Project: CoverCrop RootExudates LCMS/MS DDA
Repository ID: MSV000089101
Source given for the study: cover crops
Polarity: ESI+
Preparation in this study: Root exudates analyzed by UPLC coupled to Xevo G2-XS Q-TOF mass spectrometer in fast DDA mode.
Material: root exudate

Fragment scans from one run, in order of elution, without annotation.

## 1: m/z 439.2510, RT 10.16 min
ABUNDANT, >50% | 149.0991,157.0385,182.1192,288.1161,307.8903,313.1754,314.1581,317.1610,357.2018,372.1881,399.1508,399.2998,430.3123
LESS ABUNDANT, 15-50% | 181.0975,272.1593,329.1905,341.1869,352.3566

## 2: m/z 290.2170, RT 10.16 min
ABUNDANT, >50% | 109.1011,121.1011,135.1218,204.1796
LESS ABUNDANT, 15-50% | 83.0875,84.0815,94.0332,104.0617,107.0850,121.1089,123.0962,138.0542,149.0641,209.0841,247.1213,254.1009,272.2538,276.1539

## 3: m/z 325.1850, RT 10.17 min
ABUNDANT, >50% | 174.8608,185.1133,293.1384,308.3103
LESS ABUNDANT, 15-50% | 81.0643,81.0755,95.0514,151.1126,153.1279,177.0558,191.1072,201.1522,202.0842,215.0317,244.1083,266.1837,280.1873,297.6752

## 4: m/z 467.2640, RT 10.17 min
ABUNDANT, >50% | 198.9630
LESS ABUNDANT, 15-50% | 100.1185,106.0989,242.9539,311.0886,313.9803,315.2046,329.1865,333.1944,336.1509,355.0760,368.2634,380.1986,385.1814,431.2733,438.2776,449.2786,467.2572

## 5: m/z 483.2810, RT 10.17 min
ABUNDANT, >50% | 71.0877,89.0629,167.0650,172.0729,177.1493,229.1581,245.0909,270.1537,281.1893,343.2629,371.0619,375.1627,402.1877,410.3045,443.2042,454.3171
LESS ABUNDANT, 15-50% | 327.2221,430.2596

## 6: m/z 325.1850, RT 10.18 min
ABUNDANT, >50% | 256.1700
LESS ABUNDANT, 15-50% | 123.0822,151.0638,162.0996,181.1080,183.0776,191.0475,201.1485,217.1993,249.2466,252.1022,269.2171,285.0971,285.2293,293.1378,307.2325,308.1617,309.1651

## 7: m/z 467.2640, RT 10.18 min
ABUNDANT, >50% | 355.0822
LESS ABUNDANT, 15-50% | 82.0663,133.0923,198.9645,198.9802,242.9484,243.9677,278.9841,311.0881,355.1008,385.1812,398.2593,421.2812,431.2793,431.7809,438.2885,458.2480
LOW ABUNDANCE, <15% | 202.1120

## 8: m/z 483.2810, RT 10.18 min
ABUNDANT, >50% | 296.3418,311.2727,371.0767,442.2818,443.7915,448.2752
LESS ABUNDANT, 15-50% | 107.0886,124.0813,126.0660,229.0294,242.2132,254.0701,327.0875,429.3497,437.2467,442.1942,443.2025,448.3163

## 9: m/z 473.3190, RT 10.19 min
ABUNDANT, >50% | 350.1667,350.1809
LESS ABUNDANT, 15-50% | 89.0610,160.0680,277.1511,315.1484,319.1920,351.1669,380.3851,391.1940,392.1976,395.2747
LOW ABUNDANCE, <15% | 97.1029,112.1117,145.1121,346.2034,385.2949,445.3824

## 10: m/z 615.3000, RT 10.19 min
ABUNDANT, >50% | 228.1650,368.1125,489.3295,534.3779
LESS ABUNDANT, 15-50% | 216.1306,251.0976,283.1199,362.1958,367.6756,454.3226,460.3033,468.4297,493.0312,498.8625,532.9600,541.2093,573.0142,591.9681

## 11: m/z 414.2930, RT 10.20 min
ABUNDANT, >50% | 121.0675
LESS ABUNDANT, 15-50% | 89.0609,89.0667,133.0857,165.0905,244.1522,271.1560,373.1605,373.1812,397.3079,414.2873
LOW ABUNDANCE, <15% | 85.1047,91.0503,116.0369,117.0785,119.0483,291.2299,374.1597

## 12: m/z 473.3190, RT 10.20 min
ABUNDANT, >50% | 122.0658,159.0405,315.1491,321.1983,349.1760,391.1938,433.2630
LESS ABUNDANT, 15-50% | 130.0871,159.1136,219.1028,237.1106,334.2336,382.1967,386.3321,421.2652,432.2849,433.2067,456.3589

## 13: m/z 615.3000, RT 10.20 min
ABUNDANT, >50% | 215.1409,273.1913,373.2134,596.3707
LESS ABUNDANT, 15-50% | 133.0916,227.0823,280.1741,297.1169,335.1903,413.2628,472.2924,484.3947,496.3340,528.2535,550.0302,557.3297,558.2361,592.8403

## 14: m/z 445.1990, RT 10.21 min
ABUNDANT, >50% | 175.1269,202.9721,239.1724,409.7744,410.2721,410.2857,427.2891,428.3568,429.3214
LESS ABUNDANT, 15-50% | 123.0485,189.0953,221.9757,247.1710,329.1758,365.2803,388.2179,404.2075,427.2269

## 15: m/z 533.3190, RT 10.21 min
ABUNDANT, >50% | 533.3209
LESS ABUNDANT, 15-50% | 337.2033,365.1591,401.2964
LOW ABUNDANCE, <15% | 112.9002,280.3124,282.0956,305.2429,337.9974,345.1913,364.2048,385.9848,387.1770,443.3509,446.2278,457.3031,493.2231,514.6155

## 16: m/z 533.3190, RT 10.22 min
ABUNDANT, >50% | 112.1108,190.1353,191.0988,207.7912,273.2301,355.2152,361.2491,365.1638,380.1589,389.2902,462.2919,467.2246,495.3125,504.3340
LESS ABUNDANT, 15-50% | 199.1348,258.2262,423.3349,493.1861

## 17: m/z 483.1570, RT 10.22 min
ABUNDANT, >50% | 83.0920,111.0478,112.1185,135.0820,334.2195,371.0497,385.1830,405.8936,443.1993
LESS ABUNDANT, 15-50% | 83.0845,156.1162,205.1422,264.7964,287.1606,322.2772,381.1103,433.7290,442.3393

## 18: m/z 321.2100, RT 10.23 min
ABUNDANT, >50% | 116.0862,124.1151,133.1047,137.1368,176.1136,201.0893,210.1348,245.1500,255.2005,263.0912,280.2631,306.1374
LESS ABUNDANT, 15-50% | 129.0737,162.1008,201.0971,224.1525,233.1254,304.2040

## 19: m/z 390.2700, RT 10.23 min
ABUNDANT, >50% | 123.1236,182.1041,309.1487,390.2682
LESS ABUNDANT, 15-50% | 97.1037,137.1022,147.1194,163.1074,165.1261,191.1137,201.1140,223.1767,264.1899,291.2068,306.3198,308.1946,334.2592,350.2031

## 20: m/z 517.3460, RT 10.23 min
ABUNDANT, >50% | 201.1237
LESS ABUNDANT, 15-50% | 81.0330,119.0878,149.0623,274.1877,277.3362,304.1589,340.3461,360.2222,383.2249,416.2612,430.3629,436.1535,457.3363,494.3227,499.3266,500.3123,509.1732

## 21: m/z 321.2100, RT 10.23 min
ABUNDANT, >50% | 77.0394,79.0590,105.0731,121.0949,161.1237,175.1497,178.0740,207.0766,264.2428,280.1807,281.2459
LESS ABUNDANT, 15-50% | 151.0370,175.1130,196.1194,236.1565,263.0983,279.2062,280.2683

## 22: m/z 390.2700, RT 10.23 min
ABUNDANT, >50% | 297.3271,332.2466
LESS ABUNDANT, 15-50% | 91.0611,106.0820,109.1039,138.1035,149.0226,150.0902,160.1118,217.1349,296.3470,297.3451,306.2051,308.2669,349.1806,349.2095,373.3695,376.1276

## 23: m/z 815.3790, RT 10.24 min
ABUNDANT, >50% | 467.2051
LESS ABUNDANT, 15-50% | 815.3826
LOW ABUNDANCE, <15% | 468.2101,656.7499,733.2709,733.3121

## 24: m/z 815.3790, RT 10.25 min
ABUNDANT, >50% | 467.2057
LESS ABUNDANT, 15-50% | 733.2966,815.3755
LOW ABUNDANCE, <15% | 140.0753,215.1367,361.2148,403.1187,468.1962,468.2143,468.2287,592.7353,650.3028,659.7130,674.4196,734.2739,734.3149,748.2650,797.5411

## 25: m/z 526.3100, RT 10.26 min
ABUNDANT, >50% | 526.3054
LESS ABUNDANT, 15-50% | 117.0945,121.0688,156.0066,165.0916,176.9713,212.1607,248.1495,253.1390,279.1300,283.2638,336.2163,373.1784,429.1395,485.2828,486.2911,497.3169,498.2645

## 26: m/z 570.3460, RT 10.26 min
ABUNDANT, >50% | 121.0695,263.2117,280.8533,286.1460,351.1568,356.2613,371.0494,408.9145
LESS ABUNDANT, 15-50% | 131.0706,282.1090,415.2332,513.1885,524.3266,525.3517,525.6610,530.1920,543.5211,553.1798

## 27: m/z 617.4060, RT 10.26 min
ABUNDANT, >50% | 133.0886,617.3990
LESS ABUNDANT, 15-50% | 89.0606,119.0476,133.0740,149.1006,191.1083,247.2035,248.2058,263.1184,291.2221,291.2426,335.2575,371.1584,429.0307,447.2628,495.9437,599.4514

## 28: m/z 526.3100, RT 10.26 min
ABUNDANT, >50% | 117.0919,167.1153,248.1580,266.1394,396.2182,444.3865,444.8424,468.2759,485.2722,485.2883,487.2208,487.2406,504.3303
LESS ABUNDANT, 15-50% | 179.0854,247.2034,261.9853,282.1206,371.1526

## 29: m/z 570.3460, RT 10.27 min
ABUNDANT, >50% | 490.3888
LESS ABUNDANT, 15-50% | 193.1639,265.1855,277.1490,284.2950,343.2457,357.1754,368.3108,371.0576,392.2647,457.3144,460.4263,473.3409,485.2916,531.3697,553.4430,554.6558,562.8015

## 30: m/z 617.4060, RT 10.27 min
ABUNDANT, >50% | 133.0875,291.2287
LESS ABUNDANT, 15-50% | 87.0373,89.0534,89.0620,121.0719,134.0936,163.1197,239.1662,247.1982,247.2134,290.2642,291.2419,327.2324,381.6848,388.1635,495.0224,600.3676
